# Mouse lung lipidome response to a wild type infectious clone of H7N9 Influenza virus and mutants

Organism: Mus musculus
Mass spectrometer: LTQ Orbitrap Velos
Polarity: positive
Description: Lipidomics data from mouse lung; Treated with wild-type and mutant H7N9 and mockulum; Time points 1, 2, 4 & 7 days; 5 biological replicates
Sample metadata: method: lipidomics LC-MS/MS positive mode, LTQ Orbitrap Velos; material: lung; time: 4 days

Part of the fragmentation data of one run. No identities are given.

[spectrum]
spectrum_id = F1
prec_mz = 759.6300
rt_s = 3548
184.043 : 1.000; 184.844 : 0.059; 392.445 : 0.026; 491.391 : 0.029; 618.752 : 0.038;
661.658 : 0.141; 700.578 : 0.028; 741.682 : 0.184

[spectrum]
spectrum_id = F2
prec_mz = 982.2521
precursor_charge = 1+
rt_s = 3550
250.931 : 0.145; 264.906 : 0.146; 266.968 : 0.554; 280.999 : 0.773; 325.023 : 0.126;
340.969 : 0.589; 355.041 : 0.879; 355.784 : 0.076; 371.070 : 0.982; 414.992 : 0.064;
429.094 : 0.694; 431.276 : 0.054; 433.255 : 0.134; 445.111 : 1.000; 503.212 : 0.177;
519.171 : 0.399; 667.203 : 0.059; 963.986 : 0.078

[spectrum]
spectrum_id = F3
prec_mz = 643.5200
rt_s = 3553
305.227 : 0.276; 339.288 : 0.242; 361.254 : 1.000; 387.269 : 0.186; 624.768 : 0.186;
625.693 : 0.488

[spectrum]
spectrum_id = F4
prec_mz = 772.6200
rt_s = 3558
184.029 : 0.816; 631.018 : 0.067; 631.656 : 1.000; 712.616 : 0.039; 713.532 : 0.104;
729.628 : 0.048; 754.806 : 0.073; 772.622 : 0.067

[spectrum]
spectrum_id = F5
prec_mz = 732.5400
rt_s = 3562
184.019 : 0.554; 339.305 : 0.029; 340.260 : 0.047; 341.281 : 0.038; 364.247 : 0.092;
365.268 : 0.148; 366.263 : 0.077; 367.382 : 0.020; 368.293 : 0.048; 369.307 : 0.025;
392.262 : 0.144; 393.284 : 0.241; 394.276 : 0.124; 591.590 : 1.000; 592.574 : 0.025;
714.612 : 0.130

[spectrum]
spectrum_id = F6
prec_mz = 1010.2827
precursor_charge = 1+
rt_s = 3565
341.042 : 0.192; 403.293 : 0.178; 429.118 : 0.326; 434.377 : 0.170; 445.158 : 0.210;
447.196 : 0.162; 447.862 : 0.144; 519.514 : 0.163; 596.620 : 0.157; 730.595 : 0.720;
779.810 : 0.185; 795.674 : 0.149; 829.784 : 0.171; 855.590 : 0.239; 927.617 : 0.190;
955.247 : 0.141; 994.022 : 1.000; 994.869 : 0.403

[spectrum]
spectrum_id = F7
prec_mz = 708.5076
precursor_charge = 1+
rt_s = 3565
184.073 : 0.299; 185.076 : 0.072; 186.077 : 0.029; 439.203 : 0.054; 495.264 : 0.760;
551.327 : 1.000; 607.389 : 0.522; 663.452 : 0.091

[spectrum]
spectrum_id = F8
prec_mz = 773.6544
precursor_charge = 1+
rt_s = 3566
124.999 : 0.031; 164.008 : 0.021; 184.072 : 1.000; 185.076 : 0.104; 650.583 : 0.048;
731.493 : 0.026

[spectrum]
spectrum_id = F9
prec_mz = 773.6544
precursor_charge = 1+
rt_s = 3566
183.992 : 1.000; 184.997 : 0.139; 237.028 : 0.056; 385.206 : 0.026; 390.296 : 0.076;
414.355 : 0.024; 632.866 : 0.020; 633.595 : 0.243; 650.618 : 0.526; 651.598 : 0.052;
715.452 : 0.022; 731.530 : 0.536; 755.928 : 0.022; 756.704 : 0.182

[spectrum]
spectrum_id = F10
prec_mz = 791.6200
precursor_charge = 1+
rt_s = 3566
120.966 : 0.039; 124.999 : 0.033; 164.007 : 0.055; 184.072 : 1.000; 185.076 : 0.283;
186.077 : 0.215; 187.081 : 0.024; 650.516 : 0.095; 748.484 : 0.020

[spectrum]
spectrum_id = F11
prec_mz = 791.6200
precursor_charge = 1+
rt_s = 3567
184.020 : 1.000; 185.021 : 0.367; 186.012 : 0.248; 186.959 : 0.029; 606.636 : 0.180;
649.602 : 0.053; 650.577 : 0.217; 668.669 : 0.022; 731.647 : 0.034; 732.577 : 0.050;
747.578 : 0.088; 748.568 : 0.225; 773.626 : 0.043

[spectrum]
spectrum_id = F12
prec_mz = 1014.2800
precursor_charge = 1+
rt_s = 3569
356.359 : 0.082; 444.879 : 0.102; 751.528 : 0.104; 784.225 : 0.156; 784.960 : 0.088;
809.821 : 0.120; 810.771 : 1.000; 811.771 : 0.170; 837.777 : 0.093; 850.836 : 0.138;
852.644 : 0.122; 929.750 : 0.125; 951.935 : 0.129; 954.367 : 0.253; 955.893 : 0.127;
956.927 : 0.087; 995.979 : 0.609; 996.866 : 0.304
